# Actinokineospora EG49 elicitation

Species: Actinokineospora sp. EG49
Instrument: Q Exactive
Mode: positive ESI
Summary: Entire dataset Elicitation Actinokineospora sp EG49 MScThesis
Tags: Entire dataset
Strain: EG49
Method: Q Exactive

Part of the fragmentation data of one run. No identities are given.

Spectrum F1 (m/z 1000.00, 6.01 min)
65.039	59
70.065	76
72.045	3
72.937	3
84.081	4
86.097	25
87.004	4
92.050	100
93.053	5
98.060	16
98.984	8
113.964	8
114.091	4
120.044	75
120.081	23
121.048	4
130.123	5
138.128	4
154.074	15
211.144	9
217.134	3
245.128	8

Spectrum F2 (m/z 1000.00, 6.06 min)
53.003	5
65.039	54
70.066	100
72.045	6
72.938	7
84.081	5
86.097	40
87.004	7
91.055	4
92.050	90
98.060	23
98.985	13
113.964	12
114.092	7
120.045	66
120.081	19
130.123	6
134.060	5
138.128	5
154.074	13
211.145	13
245.129	5

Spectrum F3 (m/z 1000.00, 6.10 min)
53.003	7
65.039	38
70.065	100
72.045	7
72.937	11
84.081	8
86.097	52
87.004	10
90.948	7
91.054	7
92.050	61
98.060	28
98.984	19
113.964	22
114.092	10
120.045	49
120.081	11
130.065	11
134.060	6
138.128	7
154.074	10
211.145	22

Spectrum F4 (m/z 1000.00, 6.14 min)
53.003	6
65.039	22
70.065	100
72.044	8
72.937	9
84.081	7
86.096	50
87.004	10
90.948	5
92.049	36
98.060	29
98.984	16
113.964	18
114.091	9
120.044	24
120.081	10
121.065	7
130.065	30
138.128	7
154.073	11
183.149	5
211.144	18

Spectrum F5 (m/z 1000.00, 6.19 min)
53.003	8
59.050	8
65.039	24
70.065	100
72.045	9
72.937	18
77.999	11
84.081	11
86.097	51
87.004	17
90.948	10
92.050	42
98.060	29
98.984	21
113.964	35
114.091	9
120.045	36
120.081	12
121.065	15
130.065	98
154.074	9
211.144	19

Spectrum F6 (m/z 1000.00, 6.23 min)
53.003	6
65.039	20
70.065	100
72.044	8
72.937	12
77.999	7
84.081	9
86.096	48
87.004	10
92.049	28
98.060	32
98.984	19
113.964	22
114.091	10
120.044	26
120.081	19
121.065	11
130.065	80
138.128	7
148.039	8
154.073	12
211.144	18

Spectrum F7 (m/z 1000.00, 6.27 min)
65.039	10
70.066	100
72.045	5
72.938	6
84.081	6
86.097	39
87.004	5
91.055	5
92.050	17
98.061	30
98.985	11
113.964	12
114.092	7
118.066	6
120.045	21
120.081	34
121.065	6
130.066	49
138.128	5
148.040	17
154.074	14
211.145	13

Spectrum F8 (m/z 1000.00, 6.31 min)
65.039	12
70.065	100
72.937	7
84.081	7
86.097	32
87.004	6
91.054	5
92.050	19
98.060	37
98.984	15
113.964	12
114.091	6
118.065	6
120.044	38
120.081	61
130.065	38
148.039	85
149.043	5
154.074	21
176.034	19
211.144	11
245.128	8

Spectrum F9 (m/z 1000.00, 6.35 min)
65.039	7
70.065	65
84.081	4
86.097	22
92.050	15
98.060	21
98.984	8
113.964	6
114.091	4
120.045	36
120.081	37
130.065	13
132.044	6
146.060	6
148.039	100
149.043	6
154.074	12
176.034	22
186.055	4
194.045	5
211.144	7
245.128	5

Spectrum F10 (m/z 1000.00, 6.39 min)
65.039	7
70.065	52
72.937	3
84.081	5
86.097	18
92.050	12
98.060	20
98.984	9
113.964	7
120.045	36
120.081	29
130.065	8
132.044	6
146.060	6
148.039	100
149.043	7
154.074	11
176.034	24
186.055	5
194.045	6
211.144	7
245.128	4

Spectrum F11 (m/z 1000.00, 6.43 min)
65.039	9
70.065	70
72.081	6
72.937	6
84.081	7
86.096	30
87.004	5
92.049	18
98.060	22
98.984	13
113.964	10
114.091	6
120.044	40
120.081	27
130.065	10
146.060	6
148.039	100
149.043	6
154.074	10
176.034	23
186.055	5
211.144	9

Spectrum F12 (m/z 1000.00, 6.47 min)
53.003	7
65.039	11
70.065	100
72.044	6
72.081	16
72.937	11
84.081	12
86.097	48
87.004	11
92.050	21
98.060	31
98.984	22
113.964	21
114.091	7
120.044	46
120.081	33
130.065	18
148.039	93
154.074	14
176.034	17
186.055	6
211.144	14

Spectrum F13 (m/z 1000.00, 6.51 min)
65.039	10
70.065	100
72.045	7
72.081	15
72.937	10
84.081	11
86.097	39
87.004	10
92.050	17
98.060	33
98.984	18
113.964	19
114.091	9
120.045	24
120.081	48
130.065	15
148.039	20
154.074	18
211.144	14
245.129	7
305.081	8
323.092	7

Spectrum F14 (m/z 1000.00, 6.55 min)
65.039	9
70.065	100
72.081	11
72.937	9
77.999	7
84.081	11
86.097	35
87.004	11
92.050	15
98.060	36
98.984	17
113.964	21
114.091	8
120.045	17
120.081	59
130.065	15
148.039	6
154.074	19
211.144	12
245.129	7
305.081	8
323.092	6

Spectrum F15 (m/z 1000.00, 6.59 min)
53.003	5
65.039	10
70.066	100
72.045	6
72.081	7
72.938	9
77.999	6
84.081	7
86.097	33
87.004	9
91.055	5
92.050	14
98.061	39
98.985	16
113.964	16
114.092	7
120.045	15
120.081	73
130.066	16
154.074	26
211.145	11
245.129	9

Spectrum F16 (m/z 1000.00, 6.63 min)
53.003	4
65.039	7
70.066	100
72.081	4
72.937	7
77.999	5
84.081	7
86.097	25
87.004	7
92.050	12
98.060	39
98.984	16
113.964	15
120.045	16
120.081	82
121.084	6
130.065	15
148.040	8
154.074	27
172.112	4
211.145	10
245.129	12

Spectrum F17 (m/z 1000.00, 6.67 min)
53.003	4
65.039	6
70.065	100
72.937	5
84.081	6
86.096	19
87.004	6
92.049	9
98.060	37
98.984	13
113.964	11
114.091	4
120.044	14
120.081	87
121.084	6
130.065	11
148.039	16
154.074	29
172.112	4
211.144	8
245.128	12
317.058	4

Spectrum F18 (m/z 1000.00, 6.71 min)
57.070	4
65.039	6
70.065	100
72.937	7
84.081	8
86.096	22
87.004	7
92.049	11
98.060	38
98.984	14
113.964	12
114.091	5
120.044	18
120.081	90
121.084	6
130.065	9
148.039	31
154.074	29
172.112	5
176.034	7
211.144	10
245.128	14

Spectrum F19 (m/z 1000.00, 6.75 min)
53.003	6
57.070	6
65.039	7
70.065	100
72.937	9
77.999	5
84.081	9
86.097	27
87.004	10
92.050	13
98.060	36
98.984	16
113.964	19
114.091	5
120.045	26
120.081	78
130.065	6
148.039	59
154.074	26
176.034	11
211.144	7
245.129	10

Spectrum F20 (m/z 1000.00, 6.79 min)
53.003	6
65.039	8
70.065	100
72.937	7
77.999	6
84.081	9
86.096	29
87.004	9
92.049	13
98.060	36
98.984	15
113.964	16
114.091	6
120.044	26
120.081	69
130.065	5
148.039	61
149.043	5
154.074	21
176.034	13
211.144	10
245.128	7

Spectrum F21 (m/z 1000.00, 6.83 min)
53.003	8
65.039	10
70.065	100
72.045	6
72.937	12
77.999	8
84.081	10
86.096	32
87.004	12
90.948	8
92.050	16
98.060	36
98.984	22
113.964	24
120.044	31
120.081	64
130.065	7
148.039	82
154.074	21
176.034	19
211.144	11
245.128	8

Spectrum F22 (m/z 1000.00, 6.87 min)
53.003	8
65.039	10
70.065	100
72.045	6
72.937	15
77.999	8
84.081	13
86.097	32
87.004	15
90.948	9
92.050	16
98.060	31
98.984	24
113.964	32
114.091	6
120.045	33
120.081	52
130.065	9
148.039	76
154.074	17
176.034	18
211.144	12

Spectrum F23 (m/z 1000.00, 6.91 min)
65.039	13
70.066	100
72.045	8
72.081	8
72.938	15
77.999	11
84.081	13
86.097	40
87.004	18
90.948	9
92.050	19
98.061	32
98.985	27
113.964	35
114.092	7
120.045	30
120.081	43
130.066	13
148.040	46
154.074	14
176.035	11
211.145	14

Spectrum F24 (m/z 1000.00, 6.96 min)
65.039	7
70.066	100
72.045	6
72.081	7
72.938	10
77.999	8
84.081	9
86.097	35
87.005	12
90.948	5
92.050	10
98.061	31
98.985	17
113.964	24
114.092	6
120.045	15
120.082	52
121.065	5
130.066	13
148.040	20
154.075	17
211.145	11

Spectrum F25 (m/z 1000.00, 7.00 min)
53.003	8
65.039	11
70.066	100
72.081	10
72.938	15
77.999	12
84.081	13
86.097	41
87.005	18
90.948	10
92.050	17
98.061	29
98.985	25
113.964	36
114.092	7
120.045	19
120.082	41
130.066	24
148.040	24
154.075	15
186.056	8
211.145	13

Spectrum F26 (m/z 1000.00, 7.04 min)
53.003	10
65.039	15
70.066	100
72.081	16
72.938	19
77.999	13
84.081	16
86.097	46
87.005	22
90.948	11
92.050	19
98.061	32
98.985	32
113.964	43
120.045	26
120.081	30
130.066	36
148.040	29
154.074	11
158.061	11
186.056	14
211.145	14

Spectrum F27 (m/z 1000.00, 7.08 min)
65.039	13
70.066	100
72.081	20
72.938	23
77.999	15
84.081	20
86.097	46
87.005	28
90.948	13
91.055	12
92.050	18
98.061	29
98.985	35
113.964	51
120.045	26
120.082	26
130.066	54
148.040	31
148.077	14
158.061	21
186.056	26
211.145	15

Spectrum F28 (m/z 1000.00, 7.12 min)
65.039	12
70.066	100
72.045	10
72.081	17
72.938	19
77.999	12
84.081	18
86.097	49
87.005	23
92.050	19
98.061	31
98.985	32
113.965	38
120.045	19
120.082	30
130.066	54
148.040	16
148.077	11
154.075	12
158.061	17
186.056	22
211.145	11

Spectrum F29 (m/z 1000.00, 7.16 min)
65.039	8
70.066	100
72.045	7
72.081	20
72.938	9
84.081	8
86.097	50
87.005	9
91.055	7
92.050	12
98.061	33
98.985	15
113.964	18
114.092	11
120.045	13
120.082	35
130.066	33
138.129	6
154.075	16
158.061	8
186.056	9
211.145	17

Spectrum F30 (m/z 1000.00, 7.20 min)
53.003	11
65.039	14
70.066	100
72.045	9
72.081	14
72.938	21
77.999	15
84.081	19
86.097	43
87.005	28
90.948	13
92.050	20
98.061	29
98.985	35
113.964	50
120.045	22
120.082	29
130.066	90
154.075	13
158.061	15
186.056	19
211.145	13

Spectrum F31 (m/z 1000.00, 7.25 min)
53.003	10
57.071	9
65.039	11
70.066	96
72.081	9
72.938	17
77.999	13
84.081	14
86.097	41
87.005	23
90.948	10
92.050	19
98.061	25
98.985	33
106.992	8
113.964	41
120.045	18
120.081	21
130.066	100
154.074	10
186.056	9
211.145	13

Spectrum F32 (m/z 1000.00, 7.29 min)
53.003	10
56.965	8
57.070	9
65.039	10
70.065	73
72.045	7
72.081	9
72.937	17
77.999	14
84.081	13
86.097	30
87.004	22
90.948	11
92.049	15
98.060	18
98.984	27
113.964	39
120.044	15
120.081	17
130.065	100
154.074	7
211.144	9

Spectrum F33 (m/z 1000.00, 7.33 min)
53.003	10
56.965	7
57.070	11
65.039	11
70.065	72
72.081	8
72.937	18
77.999	12
84.081	12
86.096	31
87.004	19
90.948	11
92.049	15
98.060	19
98.984	26
106.992	8
113.964	40
120.044	15
120.081	16
130.065	100
154.074	7
211.144	10

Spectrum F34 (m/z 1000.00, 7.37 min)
53.003	11
55.055	8
56.965	8
57.070	16
65.039	10
70.065	78
72.081	9
72.937	20
77.999	15
84.081	18
86.096	37
87.004	25
90.948	12
92.049	16
98.060	22
98.984	30
113.964	48
120.044	17
120.081	16
130.065	100
149.023	8
211.144	12

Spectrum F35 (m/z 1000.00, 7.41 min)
53.003	13
57.070	19
65.039	14
70.065	100
72.081	11
72.937	25
77.999	18
84.081	21
86.096	46
87.004	31
90.948	17
92.049	23
98.060	30
98.984	39
113.964	56
120.044	25
120.081	21
130.065	85
154.074	11
211.144	17
305.080	15
323.091	13

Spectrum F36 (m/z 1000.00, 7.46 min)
53.003	15
55.055	11
57.070	19
65.039	14
70.065	100
72.937	26
77.999	19
84.081	19
86.096	45
87.004	33
90.948	17
92.049	20
98.060	28
98.984	42
113.964	64
120.044	19
120.081	21
130.065	55
149.023	11
211.144	14
305.081	25
323.091	27

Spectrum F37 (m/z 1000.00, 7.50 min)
53.003	18
56.965	13
57.070	17
65.039	14
70.065	100
72.937	27
77.999	23
84.081	22
86.097	43
87.004	35
90.948	18
92.050	22
98.060	28
98.984	44
106.992	11
113.964	71
120.045	22
120.081	20
130.065	32
211.144	12
305.081	37
323.092	39

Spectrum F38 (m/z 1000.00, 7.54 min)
53.003	13
56.965	11
57.070	12
65.039	16
70.065	100
72.937	26
77.999	24
84.081	23
86.097	44
87.004	32
90.948	16
91.054	11
92.050	21
98.060	25
98.984	43
113.964	70
120.045	21
120.081	18
130.065	12
211.144	14
305.081	56
323.092	53

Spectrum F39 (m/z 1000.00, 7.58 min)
53.003	12
57.071	9
65.039	15
70.066	100
72.938	24
77.999	20
84.081	21
86.097	41
87.005	32
90.948	14
92.050	20
98.061	27
98.985	40
113.964	60
120.045	21
120.081	20
130.066	10
211.145	14
305.083	95
306.086	13
323.093	89
324.097	12

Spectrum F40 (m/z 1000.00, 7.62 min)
53.003	11
65.039	10
70.066	69
72.938	18
77.999	13
84.081	19
86.097	29
87.005	23
90.948	12
91.055	10
92.050	15
98.061	20
98.985	32
113.964	43
120.045	15
120.081	14
211.145	9
277.087	9
305.083	100
306.086	15
323.094	99
324.097	15

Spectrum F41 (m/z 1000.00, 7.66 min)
70.066	49
72.938	12
77.999	11
84.081	14
86.097	22
87.005	20
90.948	7
91.055	7
92.050	11
98.061	11
98.985	25
106.993	7
113.965	33
120.045	11
120.082	8
211.146	8
277.088	10
305.083	100
306.086	16
323.094	100
324.097	17
469.153	7

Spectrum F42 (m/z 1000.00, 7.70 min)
65.039	6
70.066	45
72.938	9
77.999	7
84.081	11
86.097	20
87.005	14
91.055	8
92.050	8
98.061	11
98.985	20
105.071	7
113.965	25
120.045	7
120.082	10
211.146	6
277.088	9
305.083	97
306.086	17
323.094	100
324.097	16
469.153	8

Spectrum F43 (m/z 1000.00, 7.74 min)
70.066	54
72.938	11
77.999	10
84.081	13
86.097	24
87.005	18
90.948	7
91.055	10
92.050	11
98.061	15
98.985	23
105.071	13
113.965	29
120.045	9
120.082	13
130.066	11
211.146	8
277.088	11
305.083	99
306.086	18
323.094	100
324.097	16

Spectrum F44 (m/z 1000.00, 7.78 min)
70.066	57
72.938	16
77.999	13
84.081	16
86.097	24
87.005	21
91.055	12
92.050	12
98.061	17
98.985	26
105.071	20
113.965	36
118.066	9
120.045	12
120.082	12
130.066	13
211.146	10
277.088	10
305.083	100
306.086	16
323.094	96
324.097	15

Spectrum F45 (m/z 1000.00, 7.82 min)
53.003	15
70.066	100
72.938	30
77.999	25
84.081	27
86.097	45
87.005	37
90.948	19
91.055	27
92.050	22
98.061	26
98.985	45
105.071	46
113.965	75
118.066	21
120.045	21
120.082	27
130.066	34
211.146	16
305.083	99
323.094	94
324.097	15

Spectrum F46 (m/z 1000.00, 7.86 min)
53.003	14
65.039	14
70.066	100
72.938	30
77.999	24
84.081	24
86.097	45
87.005	37
90.948	23
91.055	29
92.050	21
98.061	28
98.985	51
105.071	55
113.965	75
118.066	23
120.045	18
120.082	21
130.066	39
148.077	17
305.083	49
323.094	43

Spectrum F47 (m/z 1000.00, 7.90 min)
56.966	16
65.039	15
70.066	83
72.938	40
77.999	30
84.081	22
86.097	36
87.005	48
90.948	20
91.055	32
92.050	21
98.061	23
98.985	37
105.071	84
106.993	17
113.964	100
118.066	29
120.045	23
120.081	19
130.066	58
148.077	28
305.083	16

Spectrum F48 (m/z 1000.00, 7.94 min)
65.039	7
70.066	100
72.081	9
72.938	11
77.999	9
84.081	8
86.097	55
87.005	13
91.055	23
92.050	12
98.061	31
98.985	20
105.071	60
113.965	30
114.092	9
118.066	19
120.045	11
120.082	25
130.066	33
148.077	14
154.075	10
211.146	16

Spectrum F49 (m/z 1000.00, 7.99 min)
65.039	10
70.066	66
72.938	21
77.999	18
84.081	16
86.097	29
87.005	25
90.948	14
91.055	23
92.050	14
94.066	17
98.061	16
98.985	33
105.071	100
113.965	54
118.066	19
120.045	17
120.082	19
130.066	68
148.077	33
211.145	10
339.089	11

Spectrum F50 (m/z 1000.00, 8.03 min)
70.066	59
72.938	20
77.999	14
79.055	11
84.081	14
86.097	27
87.005	21
90.948	12
91.055	19
92.050	13
94.066	22
98.061	17
98.985	32
105.071	100
106.066	10
113.965	47
118.066	14
120.045	16
120.082	18
130.066	81
148.077	37
339.089	21

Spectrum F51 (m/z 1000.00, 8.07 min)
55.019	11
70.066	64
72.938	17
77.999	15
84.081	14
86.097	28
87.005	24
91.055	14
92.050	12
94.066	27
98.061	18
98.985	26
105.071	94
106.066	12
113.965	45
118.066	13
120.045	15
120.082	22
130.066	100
148.077	51
321.078	9
339.089	18

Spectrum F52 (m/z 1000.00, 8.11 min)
55.019	9
70.066	44
72.938	14
77.999	11
84.081	9
86.097	19
87.005	19
90.948	7
91.055	10
92.050	10
94.066	26
98.061	11
98.985	23
105.071	55
106.066	13
113.965	36
120.045	13
120.082	17
130.066	100
148.077	58
321.078	7
339.089	15

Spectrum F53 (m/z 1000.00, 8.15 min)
55.019	11
70.066	42
72.938	13
77.999	11
84.081	10
86.061	8
86.097	20
87.005	15
90.948	8
92.050	11
94.066	31
98.061	10
98.985	20
105.071	33
106.066	15
113.965	30
118.066	7
120.045	14
120.082	18
130.066	100
148.077	60
339.089	13

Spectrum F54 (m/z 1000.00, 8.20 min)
55.019	10
70.066	33
72.938	13
77.999	14
84.081	10
86.061	9
86.097	16
87.005	19
90.948	7
92.050	9
94.066	32
98.061	8
98.985	15
105.071	20
106.066	15
113.965	35
120.045	15
120.082	16
130.066	100
131.069	7
148.077	65
339.089	9

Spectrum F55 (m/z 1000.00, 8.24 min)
55.019	11
70.066	54
72.938	15
77.999	10
84.081	11
86.061	13
86.097	27
87.005	17
90.948	10
91.055	9
92.050	13
94.066	28
98.061	13
98.985	28
105.071	17
106.066	16
113.965	36
120.045	16
120.082	26
130.066	100
146.061	11
148.077	59

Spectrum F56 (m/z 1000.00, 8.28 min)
55.019	12
65.039	11
70.066	68
72.938	20
77.999	18
84.081	15
86.061	14
86.097	33
87.005	27
90.948	15
92.050	16
94.066	31
98.061	15
98.985	36
105.071	15
106.066	16
113.965	53
120.045	23
120.082	36
130.066	100
146.061	21
148.077	60

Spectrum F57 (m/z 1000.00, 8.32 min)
56.966	15
65.039	17
70.066	100
72.081	15
72.938	33
77.999	24
84.081	25
86.061	15
86.097	46
87.005	40
90.948	21
91.055	15
92.050	22
94.066	28
98.061	27
98.985	48
113.965	81
120.045	35
120.082	48
130.066	97
146.061	52
148.077	53

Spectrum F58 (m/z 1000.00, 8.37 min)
53.003	16
56.966	14
65.039	20
70.066	100
72.938	30
77.999	24
84.081	23
86.097	48
87.005	39
90.948	19
91.055	16
92.050	25
94.066	16
98.061	28
98.985	47
105.071	17
113.965	80
120.045	39
120.082	38
130.066	52
146.061	81
148.077	29

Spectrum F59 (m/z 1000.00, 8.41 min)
53.003	14
56.966	16
65.039	15
70.066	84
72.938	30
77.999	23
84.081	24
85.029	21
86.097	41
87.005	33
90.948	18
91.055	15
92.050	23
98.061	23
98.985	53
105.071	13
113.964	73
120.045	36
120.081	26
130.066	33
146.061	100
148.076	15

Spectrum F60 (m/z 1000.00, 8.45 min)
53.003	12
56.966	12
65.039	14
70.066	73
71.050	13
72.045	12
72.938	24
77.999	19
84.081	19
85.029	34
86.097	36
87.005	29
90.948	17
91.055	12
92.050	20
98.061	22
98.985	45
113.965	65
120.045	33
120.082	18
130.066	25
146.061	100

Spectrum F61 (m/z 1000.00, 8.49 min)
53.003	14
65.039	13
70.066	82
71.050	22
72.938	24
77.999	20
84.081	22
85.029	52
86.097	38
87.005	35
90.948	16
92.050	22
98.061	24
98.985	43
113.965	62
120.045	39
120.082	14
129.055	16
130.066	20
144.082	13
146.061	100
321.078	17

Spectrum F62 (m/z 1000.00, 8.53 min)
53.003	16
70.066	91
71.050	35
72.938	28
77.999	24
84.081	30
85.029	83
86.097	43
87.005	39
92.050	21
98.061	27
98.985	52
111.045	16
113.965	71
120.045	34
120.082	15
129.055	33
130.066	24
146.061	100
307.098	15
321.078	36
345.078	20

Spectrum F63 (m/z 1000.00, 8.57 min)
70.066	84
71.050	39
72.938	24
77.999	20
84.081	30
85.029	100
86.097	35
87.005	31
92.050	22
98.061	26
98.985	51
111.045	21
113.965	56
120.045	25
120.082	16
129.055	41
130.066	22
146.061	57
239.093	17
293.125	17
321.078	53
345.078	27
